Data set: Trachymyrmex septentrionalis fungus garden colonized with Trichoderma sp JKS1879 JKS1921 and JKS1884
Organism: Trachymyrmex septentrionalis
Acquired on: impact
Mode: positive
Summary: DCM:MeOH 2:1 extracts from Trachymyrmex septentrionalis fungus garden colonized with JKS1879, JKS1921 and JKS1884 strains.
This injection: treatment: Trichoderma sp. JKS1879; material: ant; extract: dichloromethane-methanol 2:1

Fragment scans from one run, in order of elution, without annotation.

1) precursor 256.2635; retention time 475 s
big peaks | 256.2623
mid-size peaks | 102.0965 128.0703 171.0862 182.2072 187.0637 188.1865 190.0982 200.2003 213.1125 216.1074 238.2498 239.2527 254.1583

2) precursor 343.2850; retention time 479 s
big peaks | 184.0750 208.2092
mid-size peaks | 125.0044 185.0776 206.1934 209.2103 298.3073 341.3940
small peaks | 107.0941 186.0814 210.2171 299.3088 312.3217 340.3890

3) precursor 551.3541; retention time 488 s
big peaks | 139.0801 167.0725 185.0819 267.2705 296.3304 379.2050 491.3315 551.3548
mid-size peaks | 186.0853 437.2161 439.2245 440.2329 534.5975 549.3406

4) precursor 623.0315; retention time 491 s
big peaks | 393.9691 475.9944 477.9893 540.0057 558.0166 623.0318
mid-size peaks | 289.9433 331.9535 351.9589 413.9756 415.9714 455.9863 541.0088 620.7086

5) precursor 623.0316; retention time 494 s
big peaks | 393.9699 477.9884 540.0060 558.0179 623.0319
mid-size peaks | 331.9548 351.9572 413.9773 415.9708 455.9865 457.9829 475.9921 541.0109 620.7056

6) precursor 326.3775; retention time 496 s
big peaks | 284.3311 326.3760
mid-size peaks | 324.3249
small peaks | 102.0990 103.0892 108.0844 125.0073 149.1386 161.1171 206.1911 246.2032 247.2456 282.3086 285.3321

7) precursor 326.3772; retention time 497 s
big peaks | 326.3753
mid-size peaks | 184.0768 284.3315 324.3246
small peaks | 102.0866 108.0882 123.1264 125.0050 135.1214 187.1210 222.2274 254.2743 282.2881 285.3269

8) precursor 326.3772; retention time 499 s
big peaks | 326.3760
mid-size peaks | 284.2967
small peaks | 102.0863 111.0509 125.0061 151.1156 178.1604 184.0739 195.0314 252.2430 284.3288 285.2953 306.3158 309.3210

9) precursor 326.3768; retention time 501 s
big peaks | 284.2946 285.2967 326.3760
mid-size peaks | 184.0779
small peaks | 97.1062 102.0999 114.0944 125.0070 178.1626 206.1898 282.2923 286.3070 302.3106 324.3310

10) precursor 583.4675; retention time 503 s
big peaks | 324.3624 580.6381 581.6430
mid-size peaks | 147.1207 236.1278 238.1079 254.1385 268.2915 282.2816 296.3365 312.1827 325.3659 352.3901 579.6528

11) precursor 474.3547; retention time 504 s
big peaks | 361.1915 362.2302 474.3545
mid-size peaks | 249.0656 305.1281 363.2258
small peaks | 232.0930 250.0727 250.1070 306.1294 360.2119 417.2531 418.2643 472.3348

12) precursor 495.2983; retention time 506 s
big peaks | 495.2977
mid-size peaks | 494.5630
small peaks | 495.5669

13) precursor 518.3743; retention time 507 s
big peaks | 305.1293 361.1917 362.1945 417.2541
mid-size peaks | 249.0686 418.2563 473.3182
small peaks | 306.1347 363.2003 474.3203

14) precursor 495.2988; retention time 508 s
big peaks | 495.2978
small peaks | 146.0614 151.1503 201.1292 240.2553 242.2242 242.2840 270.3116 300.3250 326.3806 350.3507 492.3402 492.5475 493.5526

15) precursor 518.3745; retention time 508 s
big peaks | 305.1293 361.1916 362.1954 417.2537
mid-size peaks | 249.0680 418.2534 473.3187
small peaks | 306.1344 363.2024 474.3179

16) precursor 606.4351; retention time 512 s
big peaks | 217.1213 235.1321 258.1496 276.1596 322.1641 336.1772 434.2908 606.4353
mid-size peaks | 189.1272 267.2658 277.1591 364.1720 435.2896 494.3076

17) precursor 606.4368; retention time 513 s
big peaks | 217.1255 235.1347 258.1484 276.1596 322.1641 336.1800 434.2875
mid-size peaks | 190.1244 277.1596 296.3301 323.3307 364.1731 435.2955 606.4368

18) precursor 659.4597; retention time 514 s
big peaks | 223.1450 465.3355 599.4360 659.4611
mid-size peaks | 221.0808 239.0922 269.1494 353.2029 417.2698 487.3091 547.3398 548.3423 577.4634 600.4385

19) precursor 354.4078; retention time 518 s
big peaks | 354.4084
mid-size peaks | 312.3258
small peaks | 184.0752 208.2067 284.2982 313.3272 352.3610 352.3924

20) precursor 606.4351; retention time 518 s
big peaks | 276.1604 304.1535 322.1640 434.2876
mid-size peaks | 305.1568 323.1684 388.2852 546.4176
small peaks | 217.1253 235.1340 258.1484 277.1641 323.3315 435.2892

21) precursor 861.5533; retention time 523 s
big peaks | 415.1751 416.1780 471.2371 472.2412 527.3006 528.3026
mid-size peaks | 149.0626 163.1143 219.1757 563.2287 581.2368 619.2944 675.3518 731.4156

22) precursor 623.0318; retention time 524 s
big peaks | 393.9686 455.9863 475.9909 477.9889 540.0047 558.0154 620.7060 623.0318
mid-size peaks | 289.9423 331.9512 351.9600 413.9749 415.9707 541.0071

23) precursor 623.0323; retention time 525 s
big peaks | 455.9859 475.9927 477.9889 540.0054 558.0146 620.7051 623.0319
mid-size peaks | 331.9527 351.9606 393.9685 413.9756 415.9704 457.9823 541.0063

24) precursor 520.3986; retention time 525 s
big peaks | 250.1433
mid-size peaks | 149.0991 190.1254 191.1091 208.1357 209.1186 232.1326 251.1473 267.2629 270.3171 278.1369 296.1472 408.2747 520.3989

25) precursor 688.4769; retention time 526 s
big peaks | 308.1473 628.4559 688.4731
mid-size peaks | 206.1930 234.1481 244.1335 251.0903 516.3278 517.3269 576.3482 629.4591 686.4647
small peaks | 262.1430 305.1692

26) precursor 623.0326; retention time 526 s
big peaks | 475.9930 477.9887 540.0056 558.0159 620.7055 623.0317
mid-size peaks | 331.9542 351.9612 393.9691 413.9755 415.9710 455.9866 457.9818 541.0087

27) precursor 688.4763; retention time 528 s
big peaks | 628.4500 688.4734
mid-size peaks | 184.0739 194.1919 206.1917 208.2088 262.1461 280.1581 308.1479 516.3310 548.5379 576.3546 629.4512 686.4559

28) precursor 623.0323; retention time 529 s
big peaks | 393.9694 475.9928 477.9879 540.0054 558.0154 620.7031 623.0314
mid-size peaks | 289.9428 331.9529 351.9597 413.9736 415.9701 455.9852 541.0077

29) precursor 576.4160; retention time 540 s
big peaks | 307.1086 363.1704 364.1746 419.2334
mid-size peaks | 251.0478 270.3175 308.1155 326.3760 365.1784 420.2372 475.2906 476.2915
small peaks | 189.0947 295.2960

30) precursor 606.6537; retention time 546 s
big peaks | 606.6553
mid-size peaks | 267.2667 296.3290 323.3316 352.3916
small peaks | 284.3292 324.3409 326.3797 338.3801 340.3943 353.3979 354.4022 356.3882 604.6548

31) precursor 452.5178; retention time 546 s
big peaks | 300.3262 452.5169
mid-size peaks | 282.3134 301.3255
small peaks | 104.1171 185.1213 187.0425 196.1710 200.2352 228.2665 285.3324 298.3264 336.3667 408.4326

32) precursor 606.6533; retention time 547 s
big peaks | 606.6531
mid-size peaks | 267.2629 296.3300 323.3292 352.3918
small peaks | 268.2712 282.3169 284.3282 324.3281 340.3924 353.3966 356.3844 590.6546 604.6364

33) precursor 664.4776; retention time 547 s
big peaks | 552.3499 553.3489 662.7173 664.4796
mid-size peaks | 234.1472 260.1285 278.1405 324.1479 334.1954 436.2682 495.2636 506.3457 622.0247 662.4904

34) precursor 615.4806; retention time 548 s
big peaks | 177.0903 178.0932 193.1208 337.2340
mid-size peaks | 149.0603 151.0812 194.1222 195.0682 197.0830 223.0599 241.0702 309.2005 469.3484 497.3797

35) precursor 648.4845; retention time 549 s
big peaks | 177.0893 190.1230 245.1174 286.1436 304.1553 378.2253 407.2748 518.3915 559.3952 560.3953 648.4839
mid-size peaks | 322.1639 360.2143 406.2202

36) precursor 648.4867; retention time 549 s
big peaks | 190.1243 245.1184 286.1436 287.1469 304.1537 322.1627 378.2265 406.2210 559.3934 648.4883
mid-size peaks | 191.1268 360.2157 379.2306 407.2820

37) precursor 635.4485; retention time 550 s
big peaks | 523.3207 633.4345 635.4460
mid-size peaks | 409.1790 521.3051 522.3114 524.3223
small peaks | 339.2827 356.3854 410.1890 411.1999 525.3345 579.3829 632.6955

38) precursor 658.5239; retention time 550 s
big peaks | 195.0668 206.1910 221.0421 239.0553 241.0698 500.4810
mid-size peaks | 169.0551 197.0856 207.1969 222.0496 223.0577 240.0602 259.0743 336.3196

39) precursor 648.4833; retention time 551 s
big peaks | 190.1251 245.1176 286.1435 287.1472 304.1539 322.1643 378.2261 406.2228
mid-size peaks | 188.1079 226.1237 323.1707 350.1599 360.2147 519.3640

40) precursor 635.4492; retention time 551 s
big peaks | 521.3074 523.3270 633.4340 635.4487
mid-size peaks | 409.1791 522.3099 524.3267
small peaks | 411.1941 497.2796 511.3920 579.3882 632.6984 633.3433 633.7203

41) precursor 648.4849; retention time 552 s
big peaks | 190.1235 245.1179 286.1434 304.1541 322.1651 350.1634 378.2245 406.2229 434.2863 490.3529 519.3654 520.3687
mid-size peaks | 462.2826 648.4821

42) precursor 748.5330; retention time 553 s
big peaks | 184.0759 688.5189 689.5131 748.5336
mid-size peaks | 164.0096 185.0795 206.1912 228.0853 442.2723 493.3842 554.4061 576.3906 636.4030 705.4683

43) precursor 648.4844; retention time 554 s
big peaks | 190.1254 245.1171 276.1591 286.1431 287.1473 304.1549 322.1633 350.1604 378.2281 490.3520
mid-size peaks | 188.1085 226.1232 240.1431 535.3382

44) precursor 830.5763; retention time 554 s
big peaks | 334.1658 830.5770
mid-size peaks | 260.1658 306.1725 332.1478 352.1748 546.3009 659.4094 718.4597 770.5510 828.5631
small peaks | 658.4330 719.4687 771.5614

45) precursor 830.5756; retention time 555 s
big peaks | 830.5789
mid-size peaks | 288.1577 295.1239 316.1507 334.1643 352.1726 658.4441 770.5524 771.5623 828.5584
small peaks | 547.3216 659.4331 710.5287 718.4485

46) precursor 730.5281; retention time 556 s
big peaks | 184.0751 239.0919 294.1342 312.1414 391.2804 477.3116 590.5175 730.5216
mid-size peaks | 295.1340 339.2939 392.2879 589.5122 616.3768 728.5170

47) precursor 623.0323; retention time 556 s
big peaks | 477.9878 540.0057 558.0159 620.7061 623.0323
mid-size peaks | 289.9411 331.9532 351.9594 393.9688 413.9753 415.9716 455.9856 475.9949 541.0106

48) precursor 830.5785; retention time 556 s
big peaks | 352.1738 830.5772
mid-size peaks | 260.1629 288.1545 295.1190 334.1623 658.4260 770.5583 771.5643 828.5630
small peaks | 270.1467 306.1696 598.4131 772.5699

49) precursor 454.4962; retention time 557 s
big peaks | 300.3253 452.5173
mid-size peaks | 282.3163 301.3281
small peaks | 228.2702 284.3308 338.3708 400.4149

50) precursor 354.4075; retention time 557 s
big peaks | 354.4084
small peaks | 352.3562

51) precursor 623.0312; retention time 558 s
big peaks | 393.9693 455.9865 475.9946 477.9905 540.0060 558.0168 620.7044 623.0323
mid-size peaks | 287.9463 331.9508 351.9586 413.9753 415.9736 541.0026

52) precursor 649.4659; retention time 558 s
big peaks | 213.0773 537.3408 647.4500 649.4642
mid-size peaks | 195.0677 425.2182 535.3235 538.3421 589.4423
small peaks | 167.0711 211.0615 214.0778 294.1309 477.3175

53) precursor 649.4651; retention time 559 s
big peaks | 213.0769 647.4480 649.4640
mid-size peaks | 167.0719 195.0678 214.0807 231.0865 423.1957 477.3180 535.3226 536.3270 537.3396 589.4457 590.4470

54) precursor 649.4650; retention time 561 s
big peaks | 211.0604 213.0764 535.3239 589.4456 647.4509 649.4628
mid-size peaks | 195.0669 305.1676 423.2015 475.3067 477.3146 536.3243 537.3340 587.4242

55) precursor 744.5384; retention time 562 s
big peaks | 744.5385
mid-size peaks | 184.0755 208.2068 251.0908 308.1483 572.3885 601.5184 632.4119 633.4190 684.5179 685.5134 742.5187
small peaks | 244.1362 290.1381

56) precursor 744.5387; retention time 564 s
big peaks | 251.0919 744.5388
mid-size peaks | 308.1495 572.3961 632.4104 684.5157 685.5162 742.5269
small peaks | 184.0733 262.1433 290.1385 309.1520 326.1594 633.4235

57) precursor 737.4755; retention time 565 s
big peaks | 737.4760
mid-size peaks | 262.1424 308.1480 575.4287 576.4377
small peaks | 164.0073 216.1393 244.1349 276.2626 280.1543 326.1531 391.2808 627.4337 735.5156

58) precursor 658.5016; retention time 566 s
big peaks | 544.3607 546.3777 656.4861 658.5013
mid-size peaks | 432.2349 434.2516 545.3573 547.3831
small peaks | 258.1091 320.1094 388.2466 433.2370 435.2459 548.3841

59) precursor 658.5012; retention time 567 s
big peaks | 546.3757 658.5018
mid-size peaks | 434.2490 547.3772 656.4863
small peaks | 225.0773 320.1092 416.2426 432.2363 433.2325 435.2534 544.3589 545.3612 548.3806

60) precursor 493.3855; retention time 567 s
big peaks | 269.1361 381.2614 382.2623 493.3840
small peaks | 223.1373 242.2835 254.2821 270.1456 270.3152 300.3238 336.8005 383.2668

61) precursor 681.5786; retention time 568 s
big peaks | 264.1219 265.1270 282.1326
mid-size peaks | 107.0537 163.1032 190.1199 192.1397 193.1408 218.1158 236.1283 262.1028 678.7108 679.4716 679.7223

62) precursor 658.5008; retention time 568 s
big peaks | 546.3743 658.5022
mid-size peaks | 434.2491 547.3793
small peaks | 206.1917 227.0946 322.1243 416.2344 418.2515 432.2336 435.2589 544.3711 548.3864 656.4873

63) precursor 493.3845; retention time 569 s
big peaks | 269.1367 381.2580 493.3843
mid-size peaks | 242.2838 270.1409 270.3171 282.3102 296.3268 300.3244 338.3770 343.8250 354.8123 381.8036 382.2647

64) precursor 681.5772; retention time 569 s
big peaks | 192.1433 264.1220 282.1337
mid-size peaks | 107.0750 119.0898 163.1132 184.0767 190.1230 239.1480 265.1227 266.1295 678.7191 679.4731 679.7149

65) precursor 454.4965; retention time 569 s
big peaks | 300.3250 452.5185
mid-size peaks | 282.3162 301.3290

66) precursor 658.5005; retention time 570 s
big peaks | 546.3730 658.5017
mid-size peaks | 434.2520 544.3638 547.3744 656.4816
small peaks | 225.0745 227.0925 417.2401 432.2446 435.2440 500.4859 545.3699 548.3770

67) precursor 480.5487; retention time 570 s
big peaks | 480.5480
mid-size peaks | 328.3553
small peaks | 228.2682 229.2699 256.3030 284.3286 285.3326 310.3468 312.3642 329.3595 356.3883 357.3910 478.4958 478.5309

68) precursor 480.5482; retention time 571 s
big peaks | 480.5478
mid-size peaks | 328.3547
small peaks | 228.2683 254.2815 256.3035 268.3096 284.3336 310.3411 329.3621 340.3825 352.3875 356.3894 357.3980 478.5486

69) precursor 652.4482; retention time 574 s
big peaks | 439.2010 495.2649 496.2693 551.3286 552.3322
mid-size peaks | 383.1365 440.2064 607.3922 608.3958 648.7363 649.7460
small peaks | 497.2680 551.2762 650.7482

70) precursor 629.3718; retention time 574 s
big peaks | 629.3715
small peaks | 124.0894 131.0788 210.1913 227.0264 255.2414 313.2655 351.2163 377.2527 441.2249 506.5350 575.5114 590.6618 627.5192

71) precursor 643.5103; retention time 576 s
big peaks | 177.0902 193.1208 337.2338
mid-size peaks | 178.0914 338.2384 497.3781
small peaks | 179.1022 194.1233 209.1499 265.1752 353.2657 409.2889 498.3858

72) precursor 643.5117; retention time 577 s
big peaks | 177.0908 193.1211 337.2356
mid-size peaks | 178.0920 179.1050 194.1244 338.2368 353.2638 497.3868 641.5505
small peaks | 145.0262 235.1716 409.2954 479.4841

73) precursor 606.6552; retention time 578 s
big peaks | 606.6524
mid-size peaks | 267.2650 296.3300 352.3961 590.6520
small peaks | 270.3171 284.3314 322.2691 323.3206 324.3373 325.3011 341.4043 353.3764 604.6157

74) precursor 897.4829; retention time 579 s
big peaks | 415.1764 563.2271 564.2301 619.2851 620.2995 675.3609
mid-size peaks | 107.0557 149.0661 163.1110 205.1201 416.1787 605.2539 675.3067 676.3613

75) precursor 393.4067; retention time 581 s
big peaks | 310.3441 354.3738
mid-size peaks | 95.0970 96.0787 97.1046 98.1001 111.1208 125.1349 227.0356 272.2859 324.3629 336.3670 350.3751 352.3556

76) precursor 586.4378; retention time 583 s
big peaks | 362.1882 418.2473 474.3128 475.3133 530.3742
mid-size peaks | 324.2133 363.1900 419.2570 476.3094 531.3776 586.4355
small peaks | 364.2045 420.2576 583.5042

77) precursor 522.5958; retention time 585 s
big peaks | 522.5952
mid-size peaks | 268.3003 296.3295
small peaks | 239.2382 269.3029 270.3181 271.3208 283.3112 284.2958 352.4003 356.3756 506.5567 520.5257 520.5776

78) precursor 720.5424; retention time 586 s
big peaks | 436.2698 496.2855 608.4152 720.5419
mid-size peaks | 260.1214 262.1442 278.1331 280.1531 324.1411 390.2638 452.3000 497.2845 548.3856 609.4172

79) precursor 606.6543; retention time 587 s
big peaks | 606.6565
mid-size peaks | 267.2689 296.3299 323.3281 352.3899 590.6242
small peaks | 284.3293 300.3267 310.3118 353.3951 588.6444 591.6229 591.6566 604.6710

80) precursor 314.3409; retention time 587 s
big peaks | 282.3146 283.3188
mid-size peaks | 212.2360 226.2535 244.2625 268.2997 314.3403
small peaks | 114.1324 156.1746 170.1942 184.2101 198.2233 227.2542 254.2835

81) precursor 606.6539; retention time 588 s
big peaks | 606.6547
mid-size peaks | 284.3297 296.3330 323.3328 604.6558
small peaks | 209.1190 237.1172 265.1773 267.2708 324.3370 352.3965 590.6332 590.6628 591.6540

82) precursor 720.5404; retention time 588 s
big peaks | 278.1389 436.2703 496.2863 608.4160 720.5399
mid-size peaks | 234.1493 260.1249 324.1415 384.1697 452.2967 497.2845 548.3890 567.3215 609.4205

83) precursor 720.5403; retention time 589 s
big peaks | 324.1445 496.2913 608.4150 609.4244 720.5406
mid-size peaks | 260.1272 278.1377 280.1529 390.2654 436.2688 497.2820 511.2620 567.3199 623.3817

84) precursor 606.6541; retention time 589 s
big peaks | 606.6548
mid-size peaks | 267.2693 296.3307 323.3322 352.3892
small peaks | 209.1206 282.3195 284.3281 328.3569 340.3920 353.3963 590.6171 590.6621 604.6415

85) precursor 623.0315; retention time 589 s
big peaks | 477.9840 540.0069 620.7054 623.0296
mid-size peaks | 331.9511 351.9600 393.9710 413.9782 415.9699 455.9808 475.9949 541.0092 558.0151 559.0232

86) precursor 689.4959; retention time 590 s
big peaks | 577.3688 689.4937
mid-size peaks | 465.2467 578.3748 686.4362
small peaks | 290.1416 447.2336 466.2466 521.2910 562.5291 579.3803 630.3951 685.4288 687.4449

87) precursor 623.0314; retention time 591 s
big peaks | 477.9903 540.0061 620.7054 623.0321
mid-size peaks | 331.9519 351.9602 393.9670 413.9794 415.9754 455.9864 475.9944 558.0165 620.6323
small peaks | 604.6406

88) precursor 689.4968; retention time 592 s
big peaks | 577.3697 689.4965
mid-size peaks | 465.2426 578.3720 579.3855 686.4376 687.4451
small peaks | 169.0510 184.0712 221.0471 241.0749 353.1207 466.2492 580.3898

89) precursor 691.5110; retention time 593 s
big peaks | 689.4962 691.5123
mid-size peaks | 467.2569 577.3700 579.3859 580.3879
small peaks | 353.1194 449.2476 465.2440 468.2622 578.3718 581.3875 635.4476 689.4155

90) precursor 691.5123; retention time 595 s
big peaks | 689.4954 691.5108
mid-size peaks | 465.2410 467.2576 577.3727 578.3692 579.3808
small peaks | 353.1155 449.2643 466.2556 468.2566 580.3888 581.3896 635.4526

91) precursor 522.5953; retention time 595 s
big peaks | 522.5939
mid-size peaks | 270.3146 520.5749
small peaks | 180.1746 208.2090 239.2356 267.2666 268.3008 271.3133 282.3142 286.2745 296.3311 328.3597 506.5583
